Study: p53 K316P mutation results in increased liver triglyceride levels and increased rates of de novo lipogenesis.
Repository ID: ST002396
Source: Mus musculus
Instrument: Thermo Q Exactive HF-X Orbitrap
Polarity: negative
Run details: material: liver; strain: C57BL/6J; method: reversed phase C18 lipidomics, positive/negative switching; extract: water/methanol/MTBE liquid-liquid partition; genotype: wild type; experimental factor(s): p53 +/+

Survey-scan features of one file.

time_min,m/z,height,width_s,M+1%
15.10,259.0177,1.2e5,43,-
15.10,476.9986,1.1e5,16,-
15.10,1537.9343,9.7e4,10,-
15.13,469.2848,1.5e5,41,-
15.13,1265.9822,1.4e5,52,-
15.13,453.0170,1.2e5,18,-
15.13,283.2646,1.1e5,27,-
15.13,630.0421,1.1e5,18,-
15.13,351.0079,8.6e4,8,-
15.13,330.9813,6.1e4,11,-
15.15,1554.1515,2.1e5,8,121
15.15,1054.0894,2.0e5,8,59
15.15,1820.1980,1.1e5,15,-
15.15,672.4712,9.6e4,7,-
15.15,444.9924,9.6e4,46,-
15.15,295.1753,9.1e4,15,-
15.17,1343.1870,3.9e5,5,75
15.17,280.9400,2.9e5,33,-
15.17,333.1358,2.0e5,34,-
15.17,492.9917,1.2e5,19,-
15.17,456.9927,1.0e5,12,-
15.17,360.9913,9.2e4,8,-
15.17,680.0343,8.9e4,11,-
15.17,498.0425,8.9e4,34,-
15.20,1113.0163,3.2e5,8,99
15.20,619.6411,1.5e5,28,-
15.20,690.7222,1.5e5,8,-
15.20,1779.2052,1.4e5,35,-
15.20,310.1780,1.3e5,43,-
15.20,633.0377,1.2e5,14,-
15.20,466.9950,1.2e5,33,-
15.20,1403.9971,1.2e5,10,-
15.20,545.0048,1.2e5,11,-
15.20,247.0000,1.1e5,15,-
15.20,669.4589,1.1e5,16,-
15.20,517.0113,1.0e5,18,-
15.20,634.6602,9.8e4,20,-
15.20,493.0109,8.7e4,10,-
15.22,960.8985,9.9e5,7,63
15.22,739.5133,1.4e5,18,-
15.22,1185.8353,1.2e5,15,-
15.22,458.9891,1.1e5,87,-
15.22,451.0392,9.5e4,15,-
15.22,439.0195,8.2e4,14,-
15.22,255.2332,7.1e4,10,-
15.24,851.5657,1.4e5,28,-
15.24,878.5946,1.2e5,14,-
15.24,836.5418,1.1e5,16,-
15.24,771.6395,9.7e4,14,-
15.24,714.5093,9.5e4,14,-
15.24,323.1903,8.6e4,31,-
15.24,346.9943,7.8e4,10,-
15.26,1429.0000,1.4e5,33,-
15.26,499.0208,9.2e4,12,-
15.26,425.0224,9.1e4,14,-
15.26,378.9821,8.5e4,8,-
15.26,499.0016,8.2e4,9,-
15.26,364.9845,6.6e4,9,-
15.29,633.6567,2.2e5,29,-
15.29,863.5938,1.8e5,11,-
15.29,859.6936,1.5e5,11,-
15.29,683.0439,1.3e5,37,-
15.29,268.9855,1.2e5,62,-
15.29,526.9957,1.2e5,9,-
15.31,408.9921,1.6e5,109,-
15.31,339.0067,1.0e5,15,-
15.31,421.2273,9.8e4,11,-
15.33,529.3061,1.6e5,72,-
15.33,1818.1929,1.4e5,30,-
15.33,427.0009,1.1e5,24,-
15.33,805.5804,9.9e4,24,-
15.33,427.0195,9.4e4,15,-
15.35,481.0108,1.2e5,67,-
15.35,1198.8195,1.1e5,27,-
15.35,406.9952,1.0e5,30,-
15.35,315.0076,9.6e4,16,-
15.35,317.0033,9.6e4,20,-
15.35,508.9857,9.5e4,15,-
15.38,1455.2105,3.3e5,9,115
15.38,365.0041,1.5e5,41,-
15.38,429.0169,1.3e5,90,-
15.38,348.9912,1.3e5,84,-
15.38,475.0012,9.7e4,15,-
15.38,361.0099,9.3e4,27,-
15.40,533.0048,1.3e5,14,-
15.40,428.9974,1.2e5,11,-
15.40,326.9884,1.2e5,14,-
15.40,218.7317,1.2e5,31,-
15.40,477.0171,1.2e5,24,-
15.40,467.0326,8.0e4,8,-
15.40,283.0010,7.9e4,16,-
15.42,387.1215,1.6e5,22,-
15.42,375.0067,1.4e5,18,-
15.42,342.9999,1.2e5,26,-
15.42,338.9882,1.0e5,9,-
15.42,378.1572,9.3e4,20,-
15.42,288.9913,8.1e4,11,-
15.44,1765.9508,1.3e5,18,-
15.44,487.0016,9.4e4,16,-
15.44,661.0688,7.5e4,12,-
15.47,302.2048,1.7e5,9,-
15.47,723.9828,1.2e5,11,-
15.47,740.5234,1.0e5,14,-
15.47,562.9952,9.0e4,9,-
15.47,478.9945,7.5e4,14,-
15.49,863.5294,4.9e5,11,-
15.49,885.5517,3.9e5,137,-
15.49,1141.0471,2.1e5,8,-
15.49,794.5717,1.9e5,59,-
15.49,1217.8340,1.5e5,15,-
15.49,669.0532,1.2e5,12,-
15.49,527.0142,1.0e5,10,-
15.49,386.9886,9.6e4,19,-
15.49,294.9818,9.4e4,10,-
15.51,675.7041,3.1e5,41,62
15.51,763.5134,2.7e5,26,-
15.51,812.5413,2.0e5,16,-
15.51,1622.2136,2.0e5,7,98
15.51,457.0108,1.1e5,33,-
15.51,832.6656,1.1e5,11,-
15.51,328.9844,1.0e5,11,-
15.51,365.2372,8.1e4,26,-
15.54,830.5942,4.8e5,82,58
15.54,1819.1963,1.7e5,68,-
15.54,545.0050,1.2e5,14,-
15.54,899.9566,1.2e5,16,-
15.54,902.6139,1.2e5,7,-
15.54,771.5768,1.2e5,16,-
15.54,464.9982,1.2e5,32,-
15.54,792.5526,1.1e5,11,-
15.54,1228.8302,1.0e5,22,-
15.54,418.9951,1.0e5,42,-
15.54,680.0381,1.0e5,8,-
15.54,355.0004,9.9e4,47,-
15.54,268.9856,9.0e4,11,-
15.54,324.9911,8.8e4,15,-
15.56,888.5987,4.3e5,69,-
15.56,862.5770,2.4e5,11,-
15.56,1824.2397,1.8e5,7,-
15.56,662.6918,1.6e5,30,-
15.56,519.0269,1.4e5,38,-
15.56,354.2043,1.4e5,74,-
15.56,264.9909,1.3e5,40,-
15.56,497.0050,1.1e5,11,-
15.56,330.9819,1.0e5,23,-
15.56,310.9934,9.6e4,23,-
15.56,482.9896,9.5e4,8,-
15.58,451.0398,1.1e5,10,-
15.58,330.9997,1.0e5,7,-
15.58,397.0104,8.8e4,10,-
15.58,290.9873,7.5e4,11,-
15.58,331.0212,7.3e4,14,-
15.58,218.9883,6.9e4,10,-
15.60,802.5628,6.8e5,132,-
15.60,850.5629,3.4e5,63,51
15.60,1425.9779,1.7e5,45,-
15.60,523.0021,1.4e5,27,-
15.60,393.0171,9.9e4,23,-
15.60,420.9919,9.7e4,16,-
15.63,804.5755,2.7e5,117,-
15.63,661.6883,2.6e5,47,-
15.63,647.6727,2.5e5,38,52
15.63,1665.9557,2.3e5,135,-
15.63,690.7228,1.7e5,51,-
15.63,864.5412,1.7e5,12,-
15.63,862.5421,1.6e5,5,-
15.63,832.5130,1.0e5,16,-
15.65,300.9916,1.7e5,28,-
15.65,433.0105,1.5e5,33,-
15.65,829.8785,1.3e5,11,-
15.65,387.0254,1.1e5,18,-
15.65,387.0076,9.3e4,15,-
15.65,499.0205,9.1e4,10,-
15.65,400.9855,8.3e4,12,-
15.67,218.7383,2.6e5,12,-
15.67,1423.9594,1.5e5,19,-
15.67,432.9922,1.3e5,97,-
15.67,295.1755,6.3e4,11,-
15.69,483.0081,1.4e5,11,-
15.69,1799.2325,1.3e5,15,-
15.69,385.0101,1.1e5,12,-
15.69,426.9826,9.0e4,10,-
15.69,339.0064,7.8e4,10,-
15.72,540.0895,4.3e5,270,-
15.72,854.5933,3.5e5,112,-
15.72,1523.2713,3.2e5,8,138
15.72,714.5099,1.1e5,44,-
15.74,689.7195,2.9e5,50,-
15.74,768.5503,2.1e5,101,-
15.74,863.6001,1.7e5,8,-
15.74,310.1775,1.4e5,17,-
15.74,609.5588,1.3e5,40,-
15.74,326.9884,1.1e5,12,-
15.74,366.9819,9.5e4,14,-
15.76,337.2059,3.4e5,168,-
15.76,844.8963,1.3e5,11,-
15.76,405.0163,1.3e5,28,-
15.76,471.0075,1.2e5,31,-
15.76,463.0014,9.4e4,11,-
15.76,334.9946,9.0e4,10,-
